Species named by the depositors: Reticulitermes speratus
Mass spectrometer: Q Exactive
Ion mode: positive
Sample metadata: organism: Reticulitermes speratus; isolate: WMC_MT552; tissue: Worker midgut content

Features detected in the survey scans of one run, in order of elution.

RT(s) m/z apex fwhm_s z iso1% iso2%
414 272.9974 3.4e4 79 - - -
417 274.2739 1.0e5 12 1 19 -
417 270.3154 6.8e4 12 1 23 -
417 404.8883 2.3e4 179 - - -
417 414.2697 2.1e4 147 - - -
421 269.2473 2.7e4 14 - - -
422 385.9909 2.5e4 142 - - -
422 301.2163 2.4e4 11 - - -
422 433.8419 2.2e4 23 - - -
422 833.2421 2.1e4 17 - - -
428 423.7768 4.8e4 49 - - -
428 354.8795 2.2e4 170 - - -
432 280.2635 5.2e4 8 - - -
432 267.1720 5.0e4 8 - - -
432 338.9072 2.9e4 65 - - -
434 296.2583 1.2e5 10 1 20 -
434 379.2489 4.3e4 47 - - -
434 794.3252 2.4e4 81 - - -
434 239.1642 2.3e4 136 - - -
436 476.3067 3.0e4 167 - - -
436 239.1278 2.5e4 29 - - -
438 653.4151 2.8e4 37 - - -
438 833.2413 2.3e4 15 - - -
440 286.2739 4.6e4 10 - - -
440 436.3420 3.8e4 13 - - -
440 268.2635 3.0e4 18 - - -
442 371.3157 2.3e4 146 - - -
444 681.2534 2.2e4 15 - - -
447 439.8914 2.7e4 32 - - -
451 433.8418 2.3e4 31 - - -
453 242.2842 4.7e4 23 - - -
453 784.4905 2.8e4 64 - - -
453 277.9099 2.2e4 30 - - -
453 565.3623 2.2e4 63 - - -
455 324.2170 8.9e4 9 - - -
456 436.3423 3.2e4 36 - - -
459 231.9710 7.3e4 535 - - -
459 304.2662 4.4e4 46 - - -
463 372.3106 5.9e4 13 - - -
463 336.2296 4.3e4 8 - - -
463 388.8439 3.5e4 30 - - -
463 318.8867 2.6e4 66 - - -
464 320.2558 7.1e4 11 - - -
464 263.2369 4.0e4 16 - - -
464 318.2403 2.5e4 16 - - -
464 304.1882 2.4e4 28 - - -
464 348.0704 2.2e4 13 - - -
466 273.1848 4.3e4 16 - - -
466 236.9569 2.2e4 55 - - -
468 236.1645 3.6e4 8 - - -
468 404.8880 2.2e4 88 - - -
469 289.0627 2.3e4 192 - - -
469 262.1651 2.3e4 37 - - -
471 304.2336 3.2e4 20 - - -
473 437.3740 8.8e4 9 - - -
473 385.9906 2.5e4 23 - - -
475 297.0823 2.2e4 46 - - -
477 761.2208 2.3e4 23 - - -
482 676.2982 2.5e4 50 - - -
484 555.3539 2.6e4 37 - - -
487 311.0132 4.7e4 110 - - -
487 278.2478 2.7e4 8 - - -
489 306.8942 2.3e4 23 - - -
492 468.3054 6.2e4 19 - - -
492 473.3274 3.3e4 8 - - -
492 371.3269 2.3e4 9 - - -
494 359.8905 2.8e4 63 - - -
494 241.2036 2.1e4 17 - - -
495 451.3140 4.0e4 9 2 79 -
495 884.5962 3.5e4 7 - - -
495 288.2896 3.1e4 12 - - -
498 840.5683 8.5e4 9 1 38 -
498 390.3215 2.2e4 137 - - -
500 304.2663 4.9e4 24 - - -
500 429.3006 3.8e4 12 2 82 -
500 794.3242 2.4e4 14 - - -
500 330.0086 2.3e4 37 - - -
502 339.1312 2.4e4 32 - - -
502 304.3046 2.3e4 30 - - -
502 296.9709 2.2e4 136 - - -
503 295.2268 4.8e4 10 - - -
503 277.2161 2.7e4 12 - - -
506 280.2635 3.3e4 12 - - -
508 272.9975 3.1e4 44 - - -
508 279.2318 2.9e4 57 - - -
508 784.4903 2.7e4 11 - - -
508 828.5170 2.7e4 39 - - -
513 833.2414 2.3e4 135 - - -
515 296.2584 1.1e5 11 1 16 -
517 332.9110 2.3e4 25 - - -
521 287.2356 2.5e4 71 - - -
521 794.3247 2.4e4 124 - - -
523 832.2411 3.2e4 209 - - -
526 355.2843 3.9e4 155 - - -
526 272.9377 2.9e4 79 - - -
526 425.9145 2.1e4 26 - - -
531 336.0081 8.1e4 954 - - -
531 259.9658 4.7e4 425 - - -
534 349.9973 2.4e4 70 - - -
534 360.1916 2.4e4 14 - - -
